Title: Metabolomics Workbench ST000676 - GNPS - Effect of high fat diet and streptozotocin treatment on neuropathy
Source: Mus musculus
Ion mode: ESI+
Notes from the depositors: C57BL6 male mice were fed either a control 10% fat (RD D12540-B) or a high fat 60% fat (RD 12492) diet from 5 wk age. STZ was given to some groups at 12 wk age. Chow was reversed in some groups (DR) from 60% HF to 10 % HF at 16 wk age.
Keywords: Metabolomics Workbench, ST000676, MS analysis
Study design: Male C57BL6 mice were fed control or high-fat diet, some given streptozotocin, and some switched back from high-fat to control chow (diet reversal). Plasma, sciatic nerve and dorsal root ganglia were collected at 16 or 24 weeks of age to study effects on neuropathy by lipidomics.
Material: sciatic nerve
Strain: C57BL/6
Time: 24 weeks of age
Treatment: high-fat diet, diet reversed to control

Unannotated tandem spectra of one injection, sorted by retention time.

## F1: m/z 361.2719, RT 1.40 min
361.2682 999
344.1714 68
344.1491 51
343.2686 34
302.1498 168
301.1386 341
301.0427 64
298.9525 64
257.0062 88
240.9862 365
231.0049 28
164.0767 163
163.0756 103
109.0992 38
105.0355 108
98.9743 64
59.0650 39
58.0686 28

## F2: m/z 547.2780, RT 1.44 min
547.2809 999
530.4319 9
530.3779 296
529.3627 45
404.2336 53
403.2307 16
336.2635 18
292.2354 43
291.2343 29
248.2102 25
221.1384 9
185.0754 49
184.0726 207
177.1071 15
125.0032 12
121.0639 9
89.0600 10
59.0629 98

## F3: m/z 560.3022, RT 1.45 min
560.3016 999
525.9005 95
525.2744 11
502.3571 134
502.3207 11
480.4334 11
369.3224 86
282.3114 25
254.2418 24
133.0888 6
59.0635 224

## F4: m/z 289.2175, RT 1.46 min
289.2194 666
272.2449 999
271.2049 551
271.1370 157
240.2256 148
240.2042 593
236.2123 147
219.1381 182
215.1438 808
215.1051 140
201.1259 226
187.1176 261
173.0974 251
158.0666 155
149.0747 156
145.0634 230
109.1033 166
57.0693 181

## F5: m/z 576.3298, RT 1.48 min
576.3273 999
559.3896 42
518.3434 40
518.3146 80
516.2342 40
496.4164 337
487.2582 36
479.3922 187
455.1734 49
435.2450 33
298.3108 30
283.1681 30
281.1632 25
280.1563 46
279.1634 32
205.0844 37
149.0245 53
88.1135 184

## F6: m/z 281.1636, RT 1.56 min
281.1645 365
263.2389 51
245.2317 21
239.1354 13
207.0902 177
206.0915 97
205.0842 25
151.0289 999
150.0265 789
149.0231 539
123.1155 24
123.0356 26
122.0334 32
121.0307 26
109.1015 13
94.0369 14
84.0830 16
81.0741 19

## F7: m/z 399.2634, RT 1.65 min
382.3711 180
381.3231 448
381.3047 432
364.3417 197
364.3184 175
341.3277 85
338.9641 999
336.2009 253
317.1109 873
299.1637 590
296.2938 903
280.3000 154
256.9724 221
256.9606 166
199.0754 194
149.0566 84
88.1140 256
59.0627 679

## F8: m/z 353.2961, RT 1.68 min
353.2976 999
338.2720 138
335.2151 45
323.2517 103
293.1779 389
270.1100 46
255.1828 38
231.1371 110
203.1430 82
189.1289 115
175.1121 122
161.0961 114
151.0763 45
149.0587 342
147.0817 80
135.0807 75
133.0644 71
121.0298 118

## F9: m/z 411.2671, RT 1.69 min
393.3821 545
393.3522 338
375.3116 203
355.2196 444
352.2393 467
351.2238 999
293.1870 134
289.1709 45
191.1055 109
180.1763 141
149.1286 224
149.0585 562
135.0787 152
132.1518 60
121.0307 72
100.1100 79
88.1146 25
59.0635 634

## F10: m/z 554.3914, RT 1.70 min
554.3909 159
537.4393 11
518.2532 26
496.3404 999
478.3274 82
457.2200 11
457.2037 27
413.3064 47
327.2161 11
242.2508 11
184.0735 90
104.1065 22

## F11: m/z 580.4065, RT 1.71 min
580.4119 256
522.3542 999
520.2343 36
518.2700 16
518.2476 11
504.3351 32
492.2408 14
459.2124 23
457.2184 14
431.2003 13
302.3028 11
302.1451 324
301.1418 338
184.0726 196
104.1080 16

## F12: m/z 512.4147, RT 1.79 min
512.4103 897
495.3930 404
494.3499 73
494.3305 25
407.3599 23
371.2969 43
327.2011 90
301.2744 26
257.2391 32
186.0770 254
185.0744 381
184.0728 999
177.1172 25
133.0823 27
127.0054 20
124.9994 45
89.0606 41
86.0969 49

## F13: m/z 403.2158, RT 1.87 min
344.2736 18
344.2039 22
343.1938 999
301.1306 17
284.2697 140
283.2619 50
59.0623 16

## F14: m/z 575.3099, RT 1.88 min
575.3157 999
539.2979 11
533.3391 11
517.2740 42
301.1492 49
297.2529 30
297.2348 40
297.1844 12
296.1900 12
280.1607 309
279.1597 308
206.0973 52
206.0840 51
205.0844 109
150.0238 75
149.0240 190
59.0620 86

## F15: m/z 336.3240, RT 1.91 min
336.3228 999
319.3109 103
319.2892 702
319.2584 46
301.2830 119
181.1249 28
169.0965 51
161.0886 46
151.0977 160
137.1363 30
137.0974 42
133.0979 42
121.0983 29
109.1071 64
95.0868 39
88.1156 29
67.0598 38
57.0736 103

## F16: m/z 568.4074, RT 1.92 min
568.4080 157
510.3556 999
492.3445 64
184.0733 114
104.1080 20

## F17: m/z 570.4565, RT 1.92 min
570.4527 974
553.4221 61
540.8303 25
540.3174 41
512.3595 999
511.3575 159
511.2778 77
510.3488 19
494.3479 78
467.1936 12
371.2266 169
186.0761 32
185.0754 31
184.0724 71
177.1149 10
133.0853 46
104.1076 23
89.0618 20

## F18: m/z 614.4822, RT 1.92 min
614.4783 999
597.4623 42
554.3119 27
532.3340 234
511.2281 17
473.2617 87
451.2549 9
451.2174 62
415.2543 146
335.1261 12
334.1666 6
302.3000 8
265.1670 9
221.1391 7
177.1123 25
133.0856 33
104.1061 15
89.0610 11

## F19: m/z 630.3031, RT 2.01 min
630.3066 999
628.2932 12
595.4291 14
570.2847 21
548.3108 287
532.3384 468
527.2077 209
514.2590 14
512.3732 9
510.3491 18
489.2393 35
473.2637 116
467.1897 31
327.2902 9
304.0225 14
262.0828 31
203.0090 22
104.1069 19

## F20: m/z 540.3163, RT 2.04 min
540.3158 999
532.3490 128
532.3292 267
523.4229 102
523.3829 41
522.3335 79
502.2625 40
489.2162 35
482.3577 408
480.2670 39
480.1742 52
473.2635 118
372.9676 52
262.0778 99
261.1157 43
228.2684 206
203.0079 39
104.1069 131

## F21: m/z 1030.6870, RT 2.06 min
1030.6870 999
1027.4219 6
1027.3865 9
1020.6995 18
1019.7050 108
776.0195 7
548.2972 6
533.3406 12
532.3361 42
524.3747 9
510.3567 44
492.3450 10
104.1078 7

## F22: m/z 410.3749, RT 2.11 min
410.3745 999
393.3392 31
393.2514 17
392.3838 12
392.3539 21
392.2448 9
375.2532 9
375.2087 12
369.2261 15
369.2042 33
368.3562 8
352.3225 21
336.2608 8
322.3195 7
149.0217 13
132.1389 34
88.1139 8
59.0627 236

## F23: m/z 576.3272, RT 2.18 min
576.3289 999
535.1898 24
531.2749 340
515.1577 35
515.1249 15
411.1725 16
397.2013 56
298.3441 101
281.1726 28
281.1559 22
280.1631 60
279.1573 51
263.1302 57
205.0865 30
149.0248 38
133.0623 21
119.0859 88
88.1144 30

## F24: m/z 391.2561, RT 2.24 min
349.1892 22
307.1613 11
279.1583 114
279.1301 15
269.1906 12
261.1550 24
167.0331 171
167.0003 29
149.0238 999
148.9936 15
148.9863 13
121.0331 11
113.1295 11
71.0849 18
59.0644 10
57.0723 20

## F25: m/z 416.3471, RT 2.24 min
416.3456 477
399.3446 48
399.3152 108
399.2515 72
399.2191 36
384.2118 47
381.3292 148
375.2743 35
367.2755 109
356.2539 85
356.2220 334
319.2805 48
297.3016 52
297.2776 432
297.1927 140
296.1982 999
295.1953 566
59.0648 160

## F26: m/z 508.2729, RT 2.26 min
508.2803 999
491.3662 25
491.3193 9
491.2758 13
473.2998 26
467.3249 12
448.0968 15
447.2221 304
435.2355 12
367.2839 306
343.1884 27
323.1182 10
301.1343 7
184.0741 18
167.9797 27
163.1497 9
142.9467 11
104.1061 24

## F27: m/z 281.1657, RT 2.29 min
281.1644 273
222.1331 19
207.0926 227
206.0873 75
205.0894 25
198.0952 14
197.1012 20
155.0806 14
151.0284 999
150.0266 823
149.0237 524
123.0326 31
122.0331 34
121.0294 23
93.0369 17
84.0846 20
83.0867 15
69.0701 16

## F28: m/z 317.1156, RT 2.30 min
317.1121 999
300.2837 9
300.1456 14
282.2521 13
257.1482 17
257.1023 9
256.9635 41
256.9474 13
240.1396 8
239.1848 8
178.1593 11
147.1220 6
59.0704 16

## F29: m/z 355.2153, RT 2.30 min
355.2145 179
337.3161 59
337.2687 34
313.1980 25
296.2046 14
295.1949 999
294.2656 12
263.2318 100
245.2242 31
242.2813 25
235.0433 16
199.0775 20
184.0763 22
149.1330 21
149.0247 14
123.1135 11
98.9768 16
67.0556 18

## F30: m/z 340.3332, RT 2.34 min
323.2996 46
323.2350 32
323.1941 28
322.3092 17
322.2650 37
322.1963 31
313.3189 16
305.2888 54
294.2894 16
282.2801 999
280.1559 15
266.2814 21
191.1812 13
185.1518 14
123.1142 26
109.1022 14
102.0927 15
59.0635 706

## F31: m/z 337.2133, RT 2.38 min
320.2044 13
319.3059 13
319.2870 10
310.3060 51
306.2725 16
296.1911 13
280.2953 56
279.0911 38
254.1528 12
254.1175 12
216.9504 11
201.0462 11
59.0635 999

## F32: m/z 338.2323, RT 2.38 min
321.1978 33
321.1788 17
320.2663 50
303.2823 161
296.1936 32
281.3138 47
279.1071 46
279.0859 46
278.2388 31
254.2428 29
246.1855 29
163.1560 35
121.1008 31
84.0788 38
60.0835 221
60.0662 130
59.0635 999
55.0616 27

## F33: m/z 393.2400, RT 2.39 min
393.2427 255
376.2597 999
358.2429 22
310.1790 21
302.1885 79
293.1843 20
292.2040 40
275.1742 39
215.1450 30
209.1331 38
201.1235 25
187.1107 18
151.0271 22
150.0221 49
149.0567 69
149.0249 45
135.0792 39
121.0962 19

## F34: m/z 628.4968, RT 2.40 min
628.4930 999
611.5092 19
611.4711 147
567.4540 7
546.3535 92
518.2703 20
518.2504 7
516.2846 7
487.2792 32
465.2263 16
415.2558 40
371.2252 13
285.2774 13
268.2964 25
242.2906 6
177.1124 21
133.0856 25
89.0612 15

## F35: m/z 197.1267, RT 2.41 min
197.1264 999
179.0972 102
162.0636 99
155.9847 65
155.0963 146
155.0875 250
155.0764 65
154.9770 97
152.9264 96
141.0865 309
137.1027 91
137.0643 61
114.9550 307
113.9537 139
113.0575 55
113.0334 614
84.0825 143
59.0640 60

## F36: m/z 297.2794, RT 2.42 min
280.1626 380
280.1188 13
279.2798 30
279.2310 39
279.1546 37
256.2632 254
255.1329 13
223.1464 12
206.0916 212
205.0882 126
181.0869 11
150.0263 976
149.0235 999
122.0325 31
121.0305 27
59.0627 14
58.0762 15
57.0791 20

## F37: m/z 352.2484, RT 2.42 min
335.3119 126
335.2863 363
335.1985 101
334.3106 202
317.2847 147
317.1586 49
311.2602 97
311.2534 122
213.1210 60
177.1390 37
176.1111 37
149.0249 59
127.0886 62
123.0800 46
121.0955 76
83.0933 50
74.0983 999
59.0602 64

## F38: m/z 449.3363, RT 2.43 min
440.8130 471
431.3919 233
431.2376 103
391.3427 148
368.3402 144
367.2101 96
337.2311 92
329.2048 181
225.1263 75
195.1111 70
149.0563 122
59.0638 999

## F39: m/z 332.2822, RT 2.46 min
315.2509 999
315.1542 75
315.1313 151
297.2847 155
297.2455 128
297.2192 73
291.2405 145
283.2668 139
241.2028 74
241.1776 542
207.0367 122
185.1139 500
149.1026 71
149.0582 457
142.0862 114
139.1142 100
121.1040 152
91.0573 152

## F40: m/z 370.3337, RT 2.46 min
370.3344 799
353.3330 68
353.3046 57
353.2653 53
353.2477 41
352.3582 999
352.3088 45
352.1418 22
351.2769 30
335.2999 87
311.2884 28
310.3080 28
268.3110 26
227.1336 24
109.1082 40
88.1110 34
83.0872 22
81.0663 25

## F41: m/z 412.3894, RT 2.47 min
412.3842 999
395.3546 26
395.2396 13
394.4179 13
394.3979 29
394.3758 26
394.3662 47
377.3434 28
377.3263 31
377.1670 25
376.3232 248
371.2246 113
354.3429 18
354.2379 24
327.2243 35
100.1090 19
88.1154 33
59.0629 152

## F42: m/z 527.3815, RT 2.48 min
510.4018 409
509.3612 245
491.2172 321
467.3168 235
466.2658 469
466.2307 999
465.2580 312
423.1996 149
407.2153 146
407.1890 511
309.1951 254
271.2773 60
242.2755 56
186.0755 346
184.0746 435
167.9819 94
104.1094 148
59.0619 222

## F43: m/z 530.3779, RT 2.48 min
530.3809 999
495.3850 57
487.2820 113
472.3587 56
471.3171 215
471.2905 143
470.2903 55
470.1284 249
427.2816 18
367.3217 114
242.2898 27
161.0164 22
120.9670 9
104.1037 35

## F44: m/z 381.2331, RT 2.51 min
363.3396 15
363.2895 30
339.2057 18
322.2125 59
321.2439 14
321.2088 999
320.2002 14
311.1688 12
289.2502 59
271.2389 12
259.1703 15
222.1485 16
217.1595 20
187.1469 24
163.1160 12
123.1164 13
103.1293 26
102.1271 93

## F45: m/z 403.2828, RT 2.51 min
403.2789 999
386.2863 7
362.2329 6
343.2996 13
343.2016 7
343.1423 6
321.2100 111

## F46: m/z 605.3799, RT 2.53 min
605.3796 631
567.3060 64
561.2423 111
544.2001 180
463.2994 58
336.2966 37
336.2849 55
336.1310 37
335.1186 61
327.2262 999
326.3504 48
326.3351 12
323.2065 24
301.1412 702

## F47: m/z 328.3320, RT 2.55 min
328.3306 999
311.2943 135
311.2486 23
311.2185 10
311.1633 18
310.3505 19
310.3381 14
310.3080 193
310.2702 16
309.3272 10
292.2955 21
283.2601 12
280.3006 26
270.2812 134
135.1187 12
119.0878 12
88.1126 11
59.0635 945

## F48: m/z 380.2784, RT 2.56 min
380.2760 362
363.2905 72
338.9677 38
321.2112 150
297.1565 24
279.1628 43
270.2872 40
251.1104 22
251.0881 33
251.0539 69
233.0807 42
232.0744 37
222.1501 26
202.1255 29
149.0199 80
111.0924 38
102.1274 999
60.0850 32

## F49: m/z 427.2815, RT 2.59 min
427.2805 999
410.3788 72
409.3358 24
392.3697 35
392.3612 16
369.3547 38
368.2461 38
366.3431 8
353.1418 30
344.9830 15
334.3183 29
262.9890 6
177.1649 21
105.0292 14
102.1337 32
59.0626 32

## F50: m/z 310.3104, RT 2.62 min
310.3100 999
293.2745 20
293.1898 123
293.1679 59
293.1234 47
275.1019 13
268.1629 13
268.1206 26
265.1804 13
237.1108 30
228.2362 30
209.1225 23
205.0936 17
149.0242 50
146.1031 19
119.0866 13
101.0612 16
83.0891 14

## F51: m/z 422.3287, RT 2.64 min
405.3520 139
405.3081 309
405.2735 64
404.3820 64
387.3411 146
381.2512 124
381.2316 130
379.3781 62
362.1917 60
327.0430 57
321.2145 999
313.2715 112
313.2511 94
295.2595 82
295.2356 182
225.1680 64
183.1171 86
59.0610 69

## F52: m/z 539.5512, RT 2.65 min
539.5497 245
503.4621 999
479.2704 13
479.2222 38
479.1881 49
398.3293 27
390.3372 12
364.3259 35
321.2100 17
270.3191 18
270.2776 923
261.1107 33
185.0769 11
184.0741 60
59.0631 18

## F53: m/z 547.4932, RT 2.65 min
547.4932 999
530.4249 33
530.3903 37
530.3616 25
529.4242 16
488.2764 105
487.1961 16
487.1619 94
460.4404 23
460.3917 599
443.2097 30
342.3087 13
292.2044 108
269.3050 57
269.2110 12
268.3178 12
268.3036 60
88.1132 104

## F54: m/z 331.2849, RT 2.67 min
314.2678 478
314.1445 675
313.3336 220
313.2729 999
296.2903 214
272.2822 137
271.2865 314
257.2558 166
246.2128 130
239.2431 197
235.0510 127
206.0831 195
176.9879 165
150.0323 141
150.0221 198
149.0247 257
92.0562 205
91.0543 336

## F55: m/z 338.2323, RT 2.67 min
321.2848 131
321.2682 44
321.2530 44
321.1759 66
320.3013 65
320.2861 65
320.2684 65
280.3035 61
280.1487 82
280.0968 82
279.1629 92
270.2913 80
254.1852 165
149.0248 59
100.0850 49
60.0828 279
60.0661 254
59.0625 999

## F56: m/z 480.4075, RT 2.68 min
480.4031 999
463.3889 26
463.3053 18
462.2527 39
439.3167 17
427.3529 34
420.3072 25
420.1339 38
417.3501 25
372.9791 16
355.0724 15
339.2966 41
339.2806 109
331.2733 22
297.0805 28
167.9971 84
113.0609 13
59.0643 16

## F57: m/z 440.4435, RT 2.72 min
440.4400 999
423.3858 241
423.3422 109
423.2386 48
422.3630 48
405.3712 242
405.3321 59
405.2961 114
395.2538 97
382.3342 122
382.3147 109
380.2522 198
320.2249 73
296.2978 74
199.1774 69
180.9762 124
88.1126 788
59.0642 122

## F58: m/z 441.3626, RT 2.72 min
441.3641 999
424.3765 55
396.2661 32
388.3580 42
383.3610 42
383.3342 104
383.3026 458
381.2543 76
381.2191 31
380.9616 31
370.3130 51
370.2888 51
367.3684 41
321.2106 341
297.2974 37
89.1196 37
88.1122 373
59.0631 251

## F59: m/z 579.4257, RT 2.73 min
579.4268 158
570.9118 20
301.1411 999
301.0876 11
300.3291 11

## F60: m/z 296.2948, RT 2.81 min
296.2946 714
279.1588 167
278.2826 24
205.0853 157
149.0233 999
121.0276 38

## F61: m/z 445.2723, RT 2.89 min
445.2732 999
385.1706 117
358.3033 75
340.9926 55
312.3070 222
312.2897 35
301.1430 52
256.3009 48
137.1349 23
59.0708 15
59.0636 95

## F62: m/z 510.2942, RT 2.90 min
510.2914 999
508.6606 15
493.4146 77
492.3404 40
475.3158 19
467.2657 57
449.2406 397
409.2700 13
356.3956 16
299.2985 15
283.1671 49
256.2977 107
185.9871 12
184.0734 129
167.9802 52
124.9382 12
104.1063 51
59.0643 13

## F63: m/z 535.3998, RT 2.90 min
535.3999 84
526.8860 15
280.0982 19
257.3034 999
256.2996 896
221.1426 10

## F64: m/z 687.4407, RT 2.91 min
687.4418 914
678.9291 999
670.5388 21
670.4200 31
641.3057 30
615.8695 40
607.3594 33
607.3312 26
597.2651 20
458.7687 17
392.2871 49
291.2327 33
279.1519 26
257.3093 30
256.3035 41
247.2031 39
150.0268 32
121.0661 23

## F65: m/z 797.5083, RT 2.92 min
797.5068 999
789.4930 93
788.9901 719
737.4324 38
737.3403 17
737.2330 17
725.9297 63
656.8921 22
542.4402 15
511.3062 14
355.2773 8
291.2376 17
291.2249 22
273.2166 24
256.2999 27
247.2063 23
165.0884 16
121.0657 24

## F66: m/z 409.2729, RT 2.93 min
409.2708 999
392.2787 109
325.1825 85
296.2915 108
280.1700 53
279.2140 66
251.1800 124
250.1764 75
245.1950 74
231.1700 143
222.1794 64
203.1364 95
163.1167 70
149.0596 193
149.0215 166
140.1407 112
135.0822 151
121.0282 61

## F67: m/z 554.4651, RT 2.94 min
554.4619 999
537.4355 310
537.1512 74
519.1518 25
519.1270 23
445.1164 22
371.1013 821
355.0712 546
341.0217 36
327.2035 27
297.0858 28
281.0517 194
267.0005 146
256.2981 50
223.0634 206
207.0317 93
177.1144 21
133.0862 38

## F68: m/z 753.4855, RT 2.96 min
753.4883 999
745.4767 45
745.4586 26
744.9708 848
697.3687 15
693.2635 15
681.8730 15
612.8843 14
609.3044 19
477.2160 44
291.2476 19
291.2206 47
257.3076 46
256.2973 35
247.2012 33
177.1037 15
165.0927 39
121.0665 20

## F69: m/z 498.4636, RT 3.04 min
498.4595 999
481.4416 25
481.4107 51
481.3611 29
463.4328 26
463.4028 113
440.4378 73
440.4069 581
422.4043 97
403.0154 27
378.4028 31
378.1326 59
372.9726 248
344.9381 92
294.3137 35
256.2982 95
88.1154 33
59.0650 71

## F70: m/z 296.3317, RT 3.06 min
296.3318 448
279.1599 186
205.0863 179
149.0238 999
121.0286 38

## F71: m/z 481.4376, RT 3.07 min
481.4361 999
464.3975 70
463.4665 25
463.3821 34
463.3396 34
463.2740 47
463.2502 42
440.3195 24
423.4363 35
421.3004 32
413.2736 71
383.2553 30
347.2241 97
340.2885 72
168.9977 43
167.9943 37
88.1121 28
59.0646 149

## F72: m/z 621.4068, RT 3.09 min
621.4109 927
613.3956 90
612.8909 999
565.3150 19
558.3596 19
549.8148 93
541.3071 22
366.3421 16
343.3741 23
335.2680 32
291.2268 41
257.3029 16
256.2975 36
247.2052 51
165.0940 23
121.0620 18
89.0593 16
71.0861 27

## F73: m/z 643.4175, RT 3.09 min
643.4172 891
641.2953 39
635.4082 61
634.9033 999
626.3773 27
571.8301 63
563.3172 17
513.4002 22
451.2080 17
365.1485 19
335.2584 18
291.2287 31
257.3043 59
256.3010 67
247.2094 30
165.0930 41
147.0830 18
121.0640 26

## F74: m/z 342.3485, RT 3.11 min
325.3252 13
325.3091 41
324.3635 227
324.3272 30
301.1418 999
301.0888 24
300.1783 12
296.3003 28
286.3173 10
284.3010 31
240.9899 12
90.0932 11
72.0825 14
59.0629 198
